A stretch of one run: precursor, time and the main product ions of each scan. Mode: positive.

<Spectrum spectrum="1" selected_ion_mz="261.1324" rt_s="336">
<mass_to_charge>261.1320 203.1468 109.1003 219.1081 134.0442 111.1114 156.9453 222.1797 179.9975 224.2074 197.0196</mass_to_charge>
<intensity>100 30 20 19 17 14 14 12 12 11 7</intensity>
</Spectrum>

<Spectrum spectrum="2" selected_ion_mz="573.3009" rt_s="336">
<mass_to_charge>313.2719 258.2794 155.0140 570.3317 337.1028 419.6861 195.1023 229.1515 184.0736 201.1588 573.2966 433.1948 527.6859 293.2239 325.1585 536.4910 269.1965 373.3231 259.2724 370.2723 295.1595 555.2854 214.1635 247.1305 321.9639 399.1420 415.2132 455.2360</mass_to_charge>
<intensity>100 89 77 55 49 49 43 41 38 38 38 37 37 37 37 37 35 35 34 34 33 33 32 32 32 32 32 32</intensity>
</Spectrum>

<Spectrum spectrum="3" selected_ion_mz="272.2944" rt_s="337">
<mass_to_charge>228.0682 270.3242 167.1413 263.1313 209.0537 231.0958 257.2118 215.1753 253.1013 240.1133 210.8156</mass_to_charge>
<intensity>100 97 85 66 63 63 52 49 37 32 28</intensity>
</Spectrum>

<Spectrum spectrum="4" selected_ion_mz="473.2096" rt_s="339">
<mass_to_charge>410.1617 387.1439 369.1348 405.1599 429.1833 287.2600 276.1471 142.9362 403.1761 428.1796 471.2376 385.2024 85.1024 200.2087 401.1885 413.2730 227.1225 427.1924 95.0842 223.1479 258.2846 160.9120 135.1179 293.1559 301.1631 133.0943 195.1012 272.8662</mass_to_charge>
<intensity>100 97 67 57 57 55 52 49 48 48 48 46 45 45 45 45 44 44 43 43 43 42 41 41 41 41 41 41</intensity>
</Spectrum>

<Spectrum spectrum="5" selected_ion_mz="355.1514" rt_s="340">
<mass_to_charge>355.1527 142.9391 313.1854 144.9323 331.1990 258.2726 314.1891 261.2235 326.1268 319.1346 203.1792 297.1391 167.1464 111.0799 309.1697 275.1999 319.2235 305.1758 309.2957 157.0849 163.1489 319.2875 337.2651 329.1926 334.0636 351.1925 223.2518 262.2313</mass_to_charge>
<intensity>100 18 13 12 10 8 8 7 7 7 6 6 6 6 6 5 5 5 5 5 5 5 5 5 5 5 5 5</intensity>
</Spectrum>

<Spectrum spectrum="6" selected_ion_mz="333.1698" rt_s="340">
<mass_to_charge>253.2171 254.2182 331.1911 229.1214 275.1656 271.2314 214.1052 205.1955 257.0682 331.3156 152.0866 258.2832 255.2525 292.1956 314.2964 275.0666 187.1538 324.1638 171.1037 273.1061 254.2900 295.2449 299.2561 294.0424 220.1847 294.2165 253.8998 253.1108</mass_to_charge>
<intensity>100 33 23 23 23 22 21 21 21 20 19 19 18 18 17 16 16 16 16 16 14 14 14 11 11 9 9 8</intensity>
</Spectrum>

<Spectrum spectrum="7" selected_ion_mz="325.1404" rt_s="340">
<mass_to_charge>325.1410 259.0824 94.8883 279.1715 265.1464 119.0895 227.1224 272.1532 103.0762 111.1177 285.2673 219.1935 135.0785 214.1285 291.2031 323.1899 142.9417 267.2635 140.9799 228.9527 323.2937 293.8582 315.6599 205.1984 280.9434 161.1342 263.2023</mass_to_charge>
<intensity>100 23 19 17 17 17 17 17 16 16 14 14 14 13 13 13 12 12 11 11 11 10 10 10 10 8 8</intensity>
</Spectrum>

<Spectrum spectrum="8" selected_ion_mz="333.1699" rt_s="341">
<mass_to_charge>253.2163 313.1542 151.0991 81.0698 254.2179 324.1853 219.0934 143.0861 149.0705 143.1051 97.1015 246.0710 331.1853 295.1595 156.0042 293.0910 245.0792 331.2577 150.0660 227.0534 291.1148 255.7743 225.9631 271.8184</mass_to_charge>
<intensity>100 20 20 19 19 19 18 18 18 17 16 16 16 15 15 14 13 13 13 11 8 7 5 4</intensity>
</Spectrum>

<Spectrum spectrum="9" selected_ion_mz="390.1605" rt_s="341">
<mass_to_charge>287.1883 385.1648 269.1852 368.1414 240.2305 243.1683 175.1522 367.1554 225.1488 303.1615 388.3531 376.1467 336.6623 198.9614 369.1816 161.1266 310.1258 388.3021 219.1464 221.1248 295.7889 349.1368 333.1549 342.1658 348.9620 339.6670 270.1246 270.1770</mass_to_charge>
<intensity>100 75 57 51 47 41 36 36 34 31 31 30 29 28 28 27 27 27 26 26 26 26 25 25 25 25 24 24</intensity>
</Spectrum>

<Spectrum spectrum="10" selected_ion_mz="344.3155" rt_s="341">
<mass_to_charge>255.2320 256.2368 129.0522 282.2796 341.1394 279.2067 322.1674 325.1751 327.2967 163.0803 120.9668 143.8680 96.0902 120.9515 241.1816 212.0832 240.9220 251.1956 325.2230 245.2319 303.1637 182.1238 282.2057 135.1155 169.1568 302.1067 308.2920 171.1350</mass_to_charge>
<intensity>100 40 35 34 34 28 26 26 25 24 24 23 23 23 23 22 22 22 22 22 21 20 20 19 19 19 19 18</intensity>
</Spectrum>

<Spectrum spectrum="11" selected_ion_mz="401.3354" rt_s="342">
<mass_to_charge>282.2810 355.1452 401.3371 281.2498 172.9443 284.2824 136.9237 319.1253 366.7345 283.2782 399.3409 336.1257 381.2050 227.0654 162.9659 337.1956 399.6830 388.0977 163.0751 239.1644 293.8070 156.9278 349.1293 356.1442 216.9100 337.1368 163.1133 299.0909</mass_to_charge>
<intensity>100 36 31 30 21 21 20 18 16 15 14 12 12 11 11 10 10 10 10 10 10 9 9 9 9 9 9 9</intensity>
</Spectrum>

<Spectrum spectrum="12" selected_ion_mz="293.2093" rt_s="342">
<mass_to_charge>293.2077 277.2130 97.0623 171.1012 291.2506 269.1671 97.1015 114.0785 151.1116 251.1988 275.1756 181.0885 207.1158 220.2054 275.1971 283.1159 273.1654 220.1699 241.1043 264.8451 133.0621 264.2301 253.0348 230.1649 244.8425 229.1154 290.9349 167.1027</mass_to_charge>
<intensity>100 24 23 23 20 19 19 19 19 19 18 18 17 17 17 17 16 15 15 15 14 14 13 12 12 12 12 11</intensity>
</Spectrum>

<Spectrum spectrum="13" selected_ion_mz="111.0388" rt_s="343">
<mass_to_charge>109.0185 88.0245 100.0126 106.0187 79.0185 78.9973 88.0037 107.0170 97.0074 101.0755 100.0416</mass_to_charge>
<intensity>100 98 94 60 48 41 40 34 23 9 8</intensity>
</Spectrum>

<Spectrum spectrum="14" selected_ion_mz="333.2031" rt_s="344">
<mass_to_charge>333.2012 253.2135 188.1187 302.1792 264.1588 197.1172 97.0661 299.2112 313.1894 254.2232 303.1556 316.2434 301.1422 315.1825 275.1655 317.0828 206.1602 311.8383 315.2108 255.0299 250.9593 251.0819 316.1938 264.2332</mass_to_charge>
<intensity>100 36 11 10 10 9 9 9 9 8 8 8 8 8 8 7 7 6 5 4 3 3 2 2</intensity>
</Spectrum>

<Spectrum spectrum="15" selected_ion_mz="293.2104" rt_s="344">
<mass_to_charge>293.2090 95.0492 231.0987 286.6967 275.1721 291.2454 165.0916 291.2131 234.1493 172.9335 231.2106 151.1064 121.1025 190.1359 208.2400 277.2228 165.1249 258.7396 145.1072 151.1259 176.1227 277.1731 179.1439</mass_to_charge>
<intensity>100 45 39 37 34 33 31 28 27 26 25 24 23 21 20 19 19 18 16 15 13 8 4</intensity>
</Spectrum>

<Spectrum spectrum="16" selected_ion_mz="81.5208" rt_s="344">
<mass_to_charge>79.0220 79.5164</mass_to_charge>
<intensity>100 45</intensity>
</Spectrum>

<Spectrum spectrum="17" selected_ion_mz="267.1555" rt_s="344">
<mass_to_charge>267.1584 211.1046 95.0842 104.1031 182.8738 98.9834 247.8693 212.1410 225.1500 97.1014 240.0947 250.1336 249.1399 82.0710 184.8898 182.1882 195.1383 198.1104 156.9751 251.2018</mass_to_charge>
<intensity>100 23 21 20 20 17 16 16 16 15 15 14 14 13 12 12 11 11 10 9</intensity>
</Spectrum>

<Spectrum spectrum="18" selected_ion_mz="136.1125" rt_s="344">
<mass_to_charge>136.1134 121.0894</mass_to_charge>
<intensity>100 8</intensity>
</Spectrum>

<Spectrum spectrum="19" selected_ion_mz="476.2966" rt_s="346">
<mass_to_charge>476.2946 351.1410 296.2963 433.2320 411.1676 371.1459 428.1682 369.1594 459.7567 101.0634 141.1737 361.1819 455.3038 143.1075 301.2010 353.2618 133.0897 406.2429 221.1337 429.1761 365.1963 164.1469 473.7780 251.1420 185.1281 203.1452 353.1234 461.3370</mass_to_charge>
<intensity>100 31 26 21 20 19 19 17 16 15 14 14 14 14 14 14 13 13 13 13 13 12 12 12 12 12 12 11</intensity>
</Spectrum>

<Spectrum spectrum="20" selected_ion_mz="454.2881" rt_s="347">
<mass_to_charge>454.2834 133.0827 435.3095 452.2882 107.0724 216.0870 243.1542 363.2665 410.1946 438.2982 227.1852 177.1225 213.1451 369.1590 273.1454 280.2030 184.0761 451.4091 225.1230 398.7521 172.9465 299.3144 388.1645 437.2746 118.9895 275.0103 93.0677 227.1252</mass_to_charge>
<intensity>100 28 22 22 19 19 18 18 17 17 16 16 16 16 16 15 15 15 15 15 14 14 14 14 14 14 14 14</intensity>
</Spectrum>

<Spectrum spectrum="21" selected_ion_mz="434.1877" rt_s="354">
<mass_to_charge>411.1701 225.1591 394.1545 332.2143 183.0299 262.1763 344.1083 315.0658 366.6808 244.1669 281.1700 297.2482 398.3428 423.2649 393.1615 95.0880 395.1200 417.2723 232.8780 203.1422 274.1066 195.1077 254.1279 243.1616 339.1607 111.0756 261.1779 319.2410</mass_to_charge>
<intensity>100 78 70 45 42 37 37 36 36 36 36 36 35 35 34 34 34 32 32 31 31 31 31 30 30 30 30 30</intensity>
</Spectrum>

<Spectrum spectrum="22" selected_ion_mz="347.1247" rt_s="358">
<mass_to_charge>347.1266 240.2614 267.2366 345.2060 331.1564 343.1532 326.8354 213.1715 308.6626 91.0619 341.7537 327.2507 284.2020 225.2696 289.1521 330.2552 305.1968 299.3113 292.2841 304.2622 327.0729 179.2187 242.1841 218.1635 330.9427 341.1175 336.1768</mass_to_charge>
<intensity>100 16 11 10 10 9 9 7 7 7 7 6 6 6 6 6 6 5 5 4 3 3 3 3 2 2 2</intensity>
</Spectrum>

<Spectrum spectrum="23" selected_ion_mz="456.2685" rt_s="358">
<mass_to_charge>456.2707 392.1785 369.1636 351.1492 136.9214 352.1535 271.1888 333.1365 275.1162 371.1627 154.9307 166.0906 389.2126 294.3565 121.0588 130.1625 196.0988 221.1396 335.1486 209.1199 230.1106 251.1294 355.1385 89.0599 149.1313 453.2636 453.7934 258.1351</mass_to_charge>
<intensity>100 15 15 14 11 10 8 8 7 7 6 6 6 6 6 6 5 5 5 5 5 5 5 5 5 5 5 5</intensity>
</Spectrum>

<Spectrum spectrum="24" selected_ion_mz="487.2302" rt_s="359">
<mass_to_charge>487.2318 407.3383 408.3353 239.1526 319.2216 381.1623 365.1391 383.1482 366.1386 407.2761 133.0898 464.2485 401.1708 420.1851 399.1693 390.2065 231.1715 240.1552 353.2207 471.2967 107.0767 177.1094 222.9873 283.2103 142.9444 401.7587 408.3999 195.0217</mass_to_charge>
<intensity>100 33 10 7 6 6 6 6 5 5 5 5 5 5 5 4 4 4 4 4 4 4 4 4 4 4 4 4</intensity>
</Spectrum>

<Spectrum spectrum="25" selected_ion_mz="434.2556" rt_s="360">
<mass_to_charge>434.2560 214.1146 393.1704 369.1633 288.1579 165.0943 212.1064 229.0702 347.1686 138.9362 374.1619 392.3206 410.1898 368.1423 377.1746 231.9771 243.1700 414.7875 133.0897 154.9297 158.0092 432.2641 184.0763 406.2590 172.9440 186.0853 431.7421 284.0946</mass_to_charge>
<intensity>100 14 13 11 8 8 8 8 7 7 7 7 7 7 7 6 6 6 6 6 6 6 6 6 6 6 6 6</intensity>
</Spectrum>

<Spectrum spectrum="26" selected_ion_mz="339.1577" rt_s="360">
<mass_to_charge>339.1586 142.9403 296.2970 337.2352 160.9473 97.1054 144.9384 277.2263 337.0975 159.1169 195.0912 328.6729 103.0358 109.0629 209.1629 129.1291 320.1701 293.2206 111.0778 321.2429 108.0985 226.1816 235.1342 245.1135 119.0178 282.2626 312.1901 151.0795</mass_to_charge>
<intensity>100 31 19 17 14 11 9 9 9 8 8 8 8 7 7 7 7 6 6 6 6 6 6 6 6 5 5 5</intensity>
</Spectrum>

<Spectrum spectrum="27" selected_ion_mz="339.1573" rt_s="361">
<mass_to_charge>339.1588 142.9407 337.0934 167.1104 316.1305 175.1259 85.0968 291.2066 296.2912 144.9323 191.1804 245.1915 258.2503 337.2315 260.1696 225.0457 337.1921 255.0015 323.2795 279.1916 278.2147 151.0992 212.2369 220.0578 247.0837 323.2258 337.1592 279.0951</mass_to_charge>
<intensity>100 23 8 7 7 6 6 6 6 6 6 6 5 5 5 5 5 4 4 4 4 4 4 4 4 4 3 3</intensity>
</Spectrum>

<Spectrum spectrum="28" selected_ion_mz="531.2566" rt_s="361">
<mass_to_charge>531.2592 451.3629 411.3149 529.3377 451.2971 133.0841 452.3828 508.8118 512.3510 151.0551 528.7792 233.1244 479.3001 416.2724 87.0430 177.1116 195.0106 387.2637 527.8314 528.8342 422.3324 107.0891 233.0818 89.0599 129.0952 412.3107 526.2925 365.1471</mass_to_charge>
<intensity>100 18 13 12 9 8 8 5 5 4 4 4 4 4 4 4 4 4 4 4 4 4 4 4 4 4 4 4</intensity>
</Spectrum>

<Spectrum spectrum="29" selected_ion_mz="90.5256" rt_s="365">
<mass_to_charge>79.0162 88.0236 89.0015</mass_to_charge>
<intensity>100 80 25</intensity>
</Spectrum>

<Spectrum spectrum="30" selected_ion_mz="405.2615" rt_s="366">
<mass_to_charge>405.2612 283.2635 284.2661 403.3607 293.1340 142.0546 339.1525 96.1291 381.2280 403.2454 112.0468 201.9723 133.1056 290.1747 240.2307 291.0093 362.2393 384.1597 402.3398 166.1058 272.1562 337.1953 285.2739 147.0435 285.1721 136.9189 318.2248 152.0816</mass_to_charge>
<intensity>100 16 9 7 3 3 2 2 2 2 2 2 2 2 2 2 2 2 2 1 1 1 1 1 1 1 1 1</intensity>
</Spectrum>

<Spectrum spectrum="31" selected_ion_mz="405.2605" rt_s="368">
<mass_to_charge>405.2617 283.2630 284.2662 403.3615 339.1557 376.1121 373.0999 403.2731 285.2730 264.1652 142.9379 293.1590 213.1336 166.0930 293.1249 92.0597 347.2240 349.2816 166.0545 372.2623 270.2422 311.1358 347.1461 229.0790 360.3311 385.1669 133.0896 313.1894</mass_to_charge>
<intensity>100 28 26 14 13 10 9 8 8 6 6 6 6 6 6 6 5 5 5 5 5 5 5 5 5 5 5 5</intensity>
</Spectrum>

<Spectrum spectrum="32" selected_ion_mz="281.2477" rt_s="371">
<mass_to_charge>83.0877 265.2162 93.0727 281.2447 147.1159 111.1196 150.1342 96.0891 119.0872 151.1137 207.0900 109.0979 123.0814 265.2435 165.1223 125.1309 149.1312 121.1025 137.1333 189.1672 199.1567 184.0735 185.8789 97.1014 264.2364 107.0807 245.2392 157.1273</mass_to_charge>
<intensity>100 94 86 80 79 63 59 58 54 54 50 48 48 48 47 46 46 46 43 43 43 41 41 40 39 37 37 34</intensity>
</Spectrum>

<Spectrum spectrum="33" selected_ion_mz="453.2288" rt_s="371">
<mass_to_charge>453.2290 451.2985 369.1643 430.1941 386.2027 255.2238 371.1642 111.0819 402.2693 317.0828 417.2682 175.9564 287.0405 155.1031 259.1143 337.1370 177.9525 317.2387 413.2888 424.2811 310.1992 321.1286 374.1617 417.2106 419.1845 272.0972 283.0990 160.9926</mass_to_charge>
<intensity>100 22 18 10 10 10 10 9 9 9 9 9 8 8 8 8 8 8 8 8 8 8 8 8 8 8 8 7</intensity>
</Spectrum>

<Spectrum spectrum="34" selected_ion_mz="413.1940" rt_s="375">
<mass_to_charge>413.1935 411.2743 297.2657 125.0947 371.1620 151.0965 391.0675 411.1753 142.9386 317.1783 369.1598 163.1538 410.6952 410.2154 153.0255 334.1579 97.1073 411.3663 124.9589 344.2043 211.2143 333.2315 114.0868 348.3262 152.1012 271.2343 291.1994 351.1453</mass_to_charge>
<intensity>100 10 10 10 9 7 7 7 7 7 7 6 6 6 6 6 6 6 6 6 6 6 6 5 5 5 5 5</intensity>
</Spectrum>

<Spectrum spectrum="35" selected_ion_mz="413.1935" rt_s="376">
<mass_to_charge>413.1934 297.2819 151.0949 338.3403 369.1595 257.9112 377.3135 294.1761 119.0872 403.1958 294.1037 410.7640 393.2788 243.1667 188.1051 397.2541 411.3871 410.1753 188.1706 319.1772 343.2255 379.2567 303.1002 219.0756 303.1521 211.0236 297.2350 333.1801</mass_to_charge>
<intensity>100 32 20 13 12 12 11 11 10 10 9 9 9 9 9 9 9 9 8 8 8 8 8 8 8 8 8 8</intensity>
</Spectrum>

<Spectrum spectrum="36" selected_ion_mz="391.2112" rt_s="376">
<mass_to_charge>311.2569 312.2570 391.2073 389.2598 343.2451 118.1335 111.1197 360.1779 219.2052 327.1338 321.1857 271.1689 293.1420 306.1151 295.1696 351.3341 147.0966 149.0267 212.1729 353.1764 185.1199 201.1248 233.1515 302.2622 389.2084 125.0925 225.1530 368.1879</mass_to_charge>
<intensity>100 24 14 14 12 12 12 12 11 11 11 10 10 10 10 10 9 9 9 9 9 9 9 9 8 8 8 8</intensity>
</Spectrum>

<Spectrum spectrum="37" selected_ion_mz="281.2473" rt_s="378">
<mass_to_charge>263.2404 109.0982 245.2262 83.0837 133.1035 265.2187 97.1006 125.1349 179.1457 153.1678 107.0849 179.0995 127.0770 95.0862 271.1035 111.1161 115.0755 123.1193 167.0718 99.0409 134.0281 189.1685 171.1324 179.1801 99.1161 243.0675 247.1712 211.1712</mass_to_charge>
<intensity>100 63 59 59 49 42 39 39 39 36 34 34 33 32 32 32 32 32 32 31 31 31 30 30 29 29 29 28</intensity>
</Spectrum>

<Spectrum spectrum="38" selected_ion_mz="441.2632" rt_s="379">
<mass_to_charge>441.2643 439.2665 330.8988 439.7555 133.0872 438.7574 391.7330 255.2364 435.2280 230.1157 337.2136 201.1472 136.9282 438.2460 299.2592 306.1185 337.2428 113.1343 155.0683 259.1148 399.1811 121.0762 329.2031 426.0783 436.2375 215.0891 257.1285 336.1947</mass_to_charge>
<intensity>100 16 11 11 10 10 9 9 9 9 8 8 8 8 8 8 8 7 7 7 7 7 7 7 7 7 7 7</intensity>
</Spectrum>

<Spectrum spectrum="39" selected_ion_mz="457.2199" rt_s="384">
<mass_to_charge>457.2204 377.3254 378.3333 195.1221 151.0980 455.3220 89.0590 377.2626 177.1173 455.2681 379.3296 291.2237 315.2206 195.0802 297.1977 161.0686 424.2858 427.2261 227.2396 246.0900 237.1130 188.0999 295.1460 414.2246 441.3228 133.0851 311.2353 387.1895</mass_to_charge>
<intensity>100 70 35 33 16 16 16 15 14 12 11 11 11 10 10 9 9 9 9 9 9 9 9 9 9 8 8 8</intensity>
</Spectrum>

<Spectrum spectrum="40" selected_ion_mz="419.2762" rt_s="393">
<mass_to_charge>419.2767 353.1768 417.3732 377.7234 312.2945 305.1583 315.0413 149.1337 367.1804 417.2350 417.2818 392.1706 395.1716 401.1842 123.1192 188.0778 271.1952 391.1937 316.2222 416.3777 416.7026 410.2479 371.2148 265.2727 412.2578 354.1712 376.7648 359.3362</mass_to_charge>
<intensity>100 11 9 8 7 7 7 7 6 6 6 6 6 6 6 6 6 6 6 6 6 5 5 5 5 5 5 5</intensity>
</Spectrum>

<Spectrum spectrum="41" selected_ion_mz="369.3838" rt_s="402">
<mass_to_charge>369.3827 324.3267 367.2883 325.3292 155.1031 350.1823 191.2434 106.0498 327.0977 328.0703 322.1315 173.1193 327.1391 313.1612 327.0671 200.0480 367.3710 109.1013 268.2697 193.1030 329.1635 325.2502 332.2072 367.2487 293.1931 177.1728 352.1813 247.1116</mass_to_charge>
<intensity>100 76 51 31 18 18 17 16 16 15 15 15 15 14 14 14 14 14 14 13 13 13 13 13 12 12 12 11</intensity>
</Spectrum>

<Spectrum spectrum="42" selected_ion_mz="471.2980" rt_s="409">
<mass_to_charge>391.3422 392.3453 195.1245 133.0871 196.1285 469.3053 89.0575 109.1065 155.1751 210.1140 109.0629 134.0950 434.3680 215.1164 85.0987 455.3974 461.2217 468.2494 393.3484 177.1108 325.2218 423.3063 233.0727 365.2611 151.0961 179.9922 285.2762 327.2673</mass_to_charge>
<intensity>100 34 27 20 16 13 11 9 9 9 8 8 8 8 7 7 7 7 7 7 7 7 7 7 7 7 7 7</intensity>
</Spectrum>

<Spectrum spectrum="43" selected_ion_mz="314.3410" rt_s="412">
<mass_to_charge>314.3431 312.3625 297.3241 95.0861 299.2547 117.0737 296.3434 191.1773 200.8623 273.2342 275.1918 236.1299 99.0824 159.1193 85.0619 149.0627 296.3160 189.1902 291.1892 194.1137 306.0802</mass_to_charge>
<intensity>100 12 12 9 8 8 7 7 7 7 7 6 6 6 5 5 5 4 3 2 1</intensity>
</Spectrum>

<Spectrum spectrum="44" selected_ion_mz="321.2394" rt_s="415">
<mass_to_charge>321.2413 272.6953 151.1089 126.9694 263.2315 200.9528 298.6815 276.2000 111.1198 277.2065 305.2395 219.1406 288.9694 319.2166 253.1109 257.1864 318.3105 319.6754 273.3365 318.0833 318.7935 197.0001</mass_to_charge>
<intensity>100 21 19 18 17 17 16 16 15 14 14 14 14 14 13 11 10 10 5 5 4 2</intensity>
</Spectrum>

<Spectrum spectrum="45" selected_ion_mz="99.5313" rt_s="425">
<mass_to_charge>88.0112 88.0252</mass_to_charge>
<intensity>100 100</intensity>
</Spectrum>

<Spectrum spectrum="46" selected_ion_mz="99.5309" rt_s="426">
<mass_to_charge>88.0256 88.9979 97.9643</mass_to_charge>
<intensity>100 83 27</intensity>
</Spectrum>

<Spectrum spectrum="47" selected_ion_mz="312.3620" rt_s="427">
<mass_to_charge>312.3633 229.2131 111.0819 301.6743 99.1141 274.0079 211.2087 226.9454 300.1862 251.2428 223.2071 167.1437 212.2106 269.1375 273.1805 234.2529 295.3029 109.1085 268.1720 293.2817 169.9653 198.9040 89.8995 137.0820 285.1608 241.0825 289.1688 227.2303</mass_to_charge>
<intensity>100 6 4 4 4 4 4 4 4 3 3 3 3 3 3 3 3 3 3 3 3 3 2 2 2 2 2 1</intensity>
</Spectrum>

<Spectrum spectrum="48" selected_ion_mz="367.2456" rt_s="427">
<mass_to_charge>367.2448 365.2663 324.3235 321.1536 304.8559 325.2085 167.1077 157.0150 291.1893 277.2460 344.1823 235.0303 365.1896 247.1057 142.9385 354.1487 360.1440 116.9898 325.3275 351.2632 358.2354 304.1474 145.1263 211.1422 344.2195 303.1928 365.1326 280.8832</mass_to_charge>
<intensity>100 15 12 10 9 9 7 6 6 6 6 6 6 6 6 6 6 6 6 6 6 5 5 5 5 5 5 5</intensity>
</Spectrum>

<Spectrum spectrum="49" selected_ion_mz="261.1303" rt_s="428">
<mass_to_charge>261.1312 245.0698 159.0415 222.1824 159.9866 150.1879 207.2074 203.1422 241.1691 259.2425 239.9498 117.0932</mass_to_charge>
<intensity>100 13 12 12 11 10 10 10 9 9 4 1</intensity>
</Spectrum>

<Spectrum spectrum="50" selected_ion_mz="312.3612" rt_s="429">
<mass_to_charge>312.3628 81.0697 247.0771 167.1360 156.0687 109.1023 125.1348 111.1179 153.1659 97.0681 306.1708 165.1606 137.1328 147.1207 273.1914 285.1688 279.2245 168.1564 276.1302 211.2433 223.1773 169.2059 271.2311 297.2726 237.2291 247.0490 239.2381 255.2364</mass_to_charge>
<intensity>100 8 7 7 6 5 5 5 5 5 5 5 5 5 5 5 4 4 4 4 4 4 4 3 3 3 2 2</intensity>
</Spectrum>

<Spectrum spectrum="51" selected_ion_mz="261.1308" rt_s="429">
<mass_to_charge>261.1323 131.0859 257.0903 203.1507 188.0013 131.0016 239.1888 188.8728 189.0014</mass_to_charge>
<intensity>100 16 14 14 10 10 7 5 3</intensity>
</Spectrum>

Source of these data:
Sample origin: Homo sapiens
Mass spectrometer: maXis
Sample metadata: extract: ethanol-water (1:1); method: maXis Impact, ESI positive; material: hand skin swab; time: 4 months after first collection (Time2)
Study: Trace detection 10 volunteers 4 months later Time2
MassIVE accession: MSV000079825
